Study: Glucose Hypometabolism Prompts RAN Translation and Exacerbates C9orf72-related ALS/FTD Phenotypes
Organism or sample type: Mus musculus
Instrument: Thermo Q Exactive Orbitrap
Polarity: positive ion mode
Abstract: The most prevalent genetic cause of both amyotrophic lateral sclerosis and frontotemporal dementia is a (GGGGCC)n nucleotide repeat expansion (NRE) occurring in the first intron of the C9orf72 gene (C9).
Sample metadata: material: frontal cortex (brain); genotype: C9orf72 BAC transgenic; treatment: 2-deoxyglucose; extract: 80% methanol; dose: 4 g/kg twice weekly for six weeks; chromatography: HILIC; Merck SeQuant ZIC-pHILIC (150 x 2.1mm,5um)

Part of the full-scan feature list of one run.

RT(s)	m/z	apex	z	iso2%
77	136.061	5.0e5	-	-
81	170.128	4.2e4	-	-
92	273.166	3.5e4	-	-
100	265.176	3.8e4	-	-
104	100.112	2.3e5	1	-
107	104.107	1.6e5	-	-
110	628.192	3.2e4	-	-
111	434.311	4.4e5	1	-
111	449.347	7.9e4	-	-
111	421.316	3.8e4	-	-
111	554.174	3.7e4	1	-
112	506.824	5.7e4	2	-
112	81.271	4.0e4	-	-
112	399.250	3.7e4	-	-
112	76.379	3.6e4	-	-
112	78.825	3.6e4	-	-
112	73.933	3.2e4	-	-
114	611.052	4.8e5	3	-
114	841.521	4.4e5	2	-
114	625.727	4.2e5	3	-
114	655.078	1.4e5	3	-
114	929.574	1.1e5	2	-
114	669.753	9.3e4	3	-
114	518.081	7.8e4	-	-
114	496.068	5.9e4	-	-
114	517.830	5.2e4	2	-
114	71.488	4.3e4	-	-
114	86.163	3.3e4	-	-
114	529.088	3.1e4	-	-
115	819.508	5.3e5	2	-
115	863.534	2.9e5	2	-
115	640.402	2.3e5	3	-
115	885.548	2.3e5	2	-
115	907.561	1.5e5	2	-
115	398.240	1.0e5	-	-
115	684.428	6.5e4	-	-
115	507.074	6.2e4	-	-
115	951.586	6.2e4	2	-
115	76.380	5.5e4	-	-
115	78.826	5.3e4	-	-
115	973.600	4.0e4	2	-
115	390.211	3.7e4	-	-
115	78.881	3.6e4	-	-
115	528.837	3.4e4	-	-
115	81.327	3.2e4	-	-
115	409.280	3.2e4	-	-
115	505.410	3.2e4	-	-
115	699.438	3.0e4	-	-
116	304.174	2.8e5	1	-
116	71.488	5.7e4	-	-
116	73.934	5.2e4	-	-
116	83.717	4.5e4	-	-
116	500.378	3.9e4	-	-
116	76.436	3.4e4	-	-
116	73.990	3.3e4	-	-
116	432.237	3.3e4	-	-
116	81.046	3.1e4	-	-
118	449.623	3.9e5	3	-
118	387.192	9.3e4	-	-
118	434.947	8.6e4	3	-
118	586.378	5.9e4	-	-
119	236.200	5.2e5	1	-
119	442.336	3.3e5	1	-
119	533.339	2.9e5	2	-
119	404.218	6.8e4	-	-
119	343.187	3.6e4	-	-
119	294.227	3.5e4	-	-
119	630.404	3.3e4	-	-
120	555.352	4.5e5	2	-
120	308.242	4.4e5	1	-
120	291.216	2.9e5	1	-
120	511.326	1.8e5	2	-
120	195.137	1.6e5	-	-
120	310.221	7.7e4	-	-
120	454.300	6.9e4	-	-
120	293.195	5.9e4	-	-
120	340.268	5.3e4	-	-
120	253.179	5.0e4	-	-
120	288.164	4.7e4	-	-
120	423.274	4.5e4	-	-
122	306.263	4.8e5	1	-
122	316.320	2.7e5	1	-
122	367.268	2.2e5	1	-
122	332.295	1.7e5	1	-
122	230.174	1.5e5	-	-
122	366.284	1.3e5	-	-
122	87.044	1.0e5	-	-
122	556.355	9.3e4	-	-
122	542.352	7.1e4	-	-
122	498.326	6.9e4	-	-
122	308.206	6.8e4	-	-
122	289.256	6.4e4	-	-
122	289.237	6.2e4	-	-
122	288.305	6.0e4	-	-
122	445.287	6.0e4	-	-
122	352.232	5.2e4	-	-
122	313.198	4.6e4	-	-
122	286.273	4.2e4	-	-
122	322.221	4.1e4	-	-
122	145.122	3.4e4	-	-
122	440.284	3.3e4	-	-
122	396.258	3.1e4	-	-
123	250.201	4.9e5	1	-
123	389.250	1.7e5	-	-
123	282.227	9.8e4	-	-
123	322.185	7.3e4	-	-
123	324.237	6.6e4	-	-
123	240.231	6.1e4	-	-
123	410.273	5.9e4	-	-
123	331.299	5.7e4	-	-
123	366.247	5.2e4	-	-
123	255.156	5.0e4	-	-
123	484.310	4.2e4	-	-
123	244.154	4.2e4	-	-
123	578.870	4.0e4	-	-
123	316.211	3.8e4	-	-
123	296.206	3.6e4	-	-
123	247.153	3.2e4	-	-
123	155.106	3.2e4	-	-
124	235.153	1.2e5	-	-
124	489.313	1.2e5	2	-
124	183.078	1.1e5	-	-
124	467.300	8.5e4	2	-
124	265.200	8.0e4	-	-
124	252.180	7.7e4	-	-
124	250.177	6.6e4	-	-
124	157.122	6.3e4	-	-
124	401.261	4.2e4	-	-
124	163.111	3.9e4	-	-
124	101.059	3.1e4	-	-
124	572.362	3.1e4	-	-
124	72.071	3.0e4	-	-
124	141.091	3.0e4	-	-
126	228.195	5.0e5	1	-
126	191.164	3.8e5	1	-
126	271.114	2.5e5	-	-
126	240.180	1.5e5	-	-
126	266.195	1.2e5	-	-
126	187.096	1.1e5	-	-
126	278.159	7.0e4	-	-
126	285.145	6.8e4	-	-
126	155.070	6.4e4	-	-
126	210.185	6.1e4	-	-
126	208.190	5.7e4	-	-
126	211.169	5.4e4	-	-
126	192.174	5.0e4	-	-
126	199.132	4.8e4	-	-
126	560.363	4.3e4	-	-
126	181.122	4.0e4	-	-
126	458.331	3.2e4	-	-
127	207.159	5.3e5	1	-
127	219.122	4.3e5	1	-
127	224.185	2.9e5	-	-
127	400.289	2.8e5	1	-
127	455.187	1.9e5	-	-
127	332.315	1.6e5	1	-
127	383.263	1.4e5	-	-
127	255.062	1.2e5	-	-
127	302.144	8.1e4	-	-
127	286.149	6.2e4	-	-
127	288.128	5.4e4	-	-
127	696.436	4.8e4	-	-
127	372.222	4.7e4	-	-
127	123.080	4.5e4	-	-
127	258.206	3.8e4	-	-
127	251.163	3.5e4	-	-
127	289.286	3.1e4	-	-
127	76.039	3.1e4	-	-
128	173.081	2.9e5	-	-
128	113.059	2.8e5	-	-
128	280.115	2.6e5	1	-
128	272.133	1.8e5	-	-
128	241.104	1.7e5	-	-
128	214.180	1.6e5	-	-
128	405.245	9.8e4	-	-
128	302.268	8.2e4	-	-
128	652.410	6.8e4	-	-
128	254.174	5.3e4	-	-
128	277.089	5.1e4	-	-
128	218.153	5.0e4	-	-
128	328.195	4.8e4	-	-
128	275.148	4.7e4	-	-
128	220.169	4.1e4	-	-
128	310.185	3.9e4	-	-
128	472.310	3.8e4	-	-
128	240.159	3.8e4	-	-
128	286.237	3.7e4	-	-
128	272.221	3.4e4	-	-
128	167.106	3.4e4	-	-
129	175.133	1.2e5	-	-
129	211.132	1.2e5	-	-
129	608.384	1.0e5	1	-
129	258.154	9.4e4	-	-
129	256.138	9.4e4	-	-
129	240.195	8.3e4	-	-
129	196.169	8.1e4	-	-
129	222.184	8.0e4	-	-
129	200.164	7.9e4	-	-
129	258.117	6.7e4	-	-
129	115.075	6.3e4	-	-
129	224.164	6.0e4	-	-
129	212.200	5.3e4	-	-
129	150.127	4.8e4	-	-
129	379.248	4.4e4	-	-
129	264.180	4.4e4	-	-
129	238.099	4.2e4	-	-
129	206.117	4.1e4	-	-
129	254.211	3.6e4	-	-
129	225.148	3.3e4	-	-
129	243.206	3.3e4	-	-
131	564.357	2.1e5	1	-
131	242.123	1.7e5	-	-
131	296.170	1.7e5	-	-
131	208.169	1.4e5	-	-
131	194.153	1.3e5	-	-
131	185.114	9.7e4	-	-
131	309.237	9.1e4	-	-
131	284.170	7.9e4	-	-
131	206.153	7.7e4	-	-
131	279.143	6.3e4	-	-
131	222.148	5.3e4	-	-
131	238.179	5.1e4	-	-
131	289.140	4.9e4	-	-
131	242.174	4.5e4	-	-
131	163.125	3.6e4	-	-
131	237.195	3.0e4	-	-
132	191.127	2.6e5	-	-
132	208.154	2.0e5	-	-
132	261.132	1.4e5	-	-
132	299.161	9.5e4	-	-
132	210.148	8.0e4	-	-
132	233.099	7.5e4	-	-
132	227.163	7.4e4	-	-
132	246.169	6.6e4	-	-
132	173.164	6.2e4	-	-
132	229.143	5.6e4	-	-
132	301.125	5.2e4	-	-
132	314.216	5.1e4	-	-
132	271.151	4.4e4	-	-
133	236.164	1.1e5	-	-
133	228.144	1.0e5	-	-
133	190.122	7.2e4	-	-
133	211.117	5.9e4	-	-
133	223.168	5.3e4	-	-
133	249.086	4.7e4	-	-
133	223.117	3.9e4	-	-
133	192.101	3.3e4	-	-
135	520.331	4.0e5	1	-
135	304.284	2.8e5	1	-
135	237.169	1.9e5	-	-
135	216.195	1.5e5	-	-
135	270.190	1.1e5	-	-
135	240.143	9.9e4	-	-
135	198.185	8.4e4	-	-
135	191.143	7.8e4	-	-
135	218.138	5.6e4	-	-
135	227.104	5.6e4	-	-
135	244.130	5.3e4	-	-
135	234.148	5.2e4	-	-
135	176.143	4.1e4	-	-
135	226.128	4.0e4	-	-
135	256.190	3.9e4	-	-
135	209.153	3.5e4	-	-
135	210.133	3.2e4	-	-
135	229.191	3.1e4	-	-
136	181.169	3.2e5	1	-
136	146.117	3.1e5	-	-
136	180.101	2.1e5	-	-
136	168.138	9.4e4	-	-
136	268.175	6.5e4	-	-
136	204.138	6.4e4	-	-
136	150.091	5.2e4	-	-
136	183.101	5.2e4	-	-
136	254.159	5.2e4	-	-
136	239.211	4.8e4	-	-
136	250.143	4.6e4	-	-
136	220.133	4.3e4	-	-
136	196.154	4.3e4	-	-
136	236.127	3.3e4	-	-
136	251.139	3.3e4	-	-
136	188.164	3.1e4	-	-
137	195.185	1.8e5	-	-
137	226.164	1.6e5	-	-
137	209.138	1.6e5	-	-
137	149.117	1.4e5	-	-
137	172.133	1.3e5	-	-
137	217.154	1.0e5	-	-
137	188.107	7.4e4	-	-
137	206.138	6.4e4	-	-
137	224.149	5.4e4	-	-
137	166.143	4.1e4	-	-
137	209.164	3.6e4	-	-
137	218.117	3.6e4	-	-
139	180.138	1.7e5	-	-
139	196.133	9.1e4	-	-
139	196.118	8.9e4	-	-
139	170.154	7.3e4	-	-
139	167.117	6.9e4	-	-
139	393.208	5.9e4	-	-
139	179.091	5.5e4	-	-
139	201.138	3.0e4	-	-
140	164.074	1.8e5	-	-
140	117.091	1.7e5	-	-
140	226.179	9.1e4	-	-
140	371.227	8.7e4	-	-
140	208.133	7.5e4	-	-
140	646.400	5.6e4	-	-
140	550.342	4.6e4	-	-
140	162.127	3.2e4	-	-
140	194.084	3.1e4	-	-
141	182.154	4.3e5	1	-
141	558.347	1.6e5	1	-
141	223.153	1.3e5	-	-
141	167.154	1.3e5	-	-
141	203.139	1.2e5	-	-
141	602.373	1.0e5	1	-
141	176.107	9.0e4	-	-
141	207.149	6.0e4	-	-
141	188.128	5.0e4	-	-
141	232.190	4.5e4	-	-
141	186.091	4.0e4	-	-
141	239.175	3.3e4	-	-
141	148.112	3.0e4	-	-
143	327.200	3.9e5	1	-
143	165.112	2.1e5	-	-
143	349.182	1.3e5	-	-
143	135.101	1.2e5	-	-
143	182.138	1.2e5	-	-
143	187.123	1.1e5	-	-
143	182.117	8.9e4	-	-
143	506.316	7.2e4	-	-
143	192.138	6.4e4	-	-
143	370.223	6.4e4	-	-
143	388.233	6.1e4	-	-
143	198.127	3.8e4	-	-
143	365.156	3.8e4	-	-
143	221.164	3.7e4	-	-
143	229.154	3.4e4	-	-
143	223.144	3.2e4	-	-
144	156.138	4.1e5	1	-
144	267.179	3.5e5	1	-
144	284.206	2.9e5	1	-
144	289.161	2.1e5	-	-
144	153.102	8.3e4	-	-
144	202.143	5.1e4	-	-
144	187.144	3.6e4	-	-
144	134.096	3.0e4	-	-
145	166.122	2.2e5	-	-
145	514.321	1.5e5	-	-
145	462.290	9.0e4	-	-
145	225.196	7.6e4	-	-
145	174.091	5.1e4	-	-
145	213.159	4.6e4	-	-
145	219.112	4.4e4	-	-
145	344.208	4.3e4	-	-
145	148.075	3.3e4	-	-
147	178.122	7.5e4	-	-
147	173.107	5.6e4	-	-
147	321.147	5.3e4	-	-
147	588.358	4.2e4	-	-
148	470.295	1.8e5	1	-
148	305.156	1.5e5	-	-
148	326.197	9.2e4	-	-
148	233.149	5.1e4	-	-
148	196.154	3.5e4	-	-
148	204.101	3.0e4	-	-
149	162.091	1.0e5	-	-
149	211.180	8.2e4	-	-
149	298.216	7.9e4	-	-
149	179.127	7.0e4	-	-
149	225.159	3.9e4	-	-
149	249.094	3.4e4	-	-
149	251.136	3.2e4	-	-
149	199.107	3.1e4	-	-
151	139.123	2.1e5	-	-
151	211.144	1.5e5	-	-
151	418.263	1.2e5	-	-
151	126.091	9.2e4	-	-
151	151.111	8.4e4	-	-
151	200.237	8.4e4	-	-
151	143.106	6.0e4	-	-
151	544.332	5.6e4	-	-
151	189.123	4.9e4	-	-
151	179.117	4.3e4	-	-
151	370.258	4.1e4	-	-
151	233.126	3.7e4	-	-
152	196.096	9.0e4	-	-
152	246.242	5.8e4	-	-
152	199.144	4.9e4	-	-
152	320.294	4.6e4	-	-
153	152.107	3.3e5	1	-
153	186.112	2.0e5	-	-
153	154.122	1.5e5	-	-
153	426.268	1.5e5	1	-
153	198.148	1.4e5	-	-
153	209.201	6.9e4	-	-
153	500.305	6.4e4	-	-
153	211.126	6.0e4	-	-
153	300.183	5.7e4	-	-
153	297.201	5.4e4	-	-
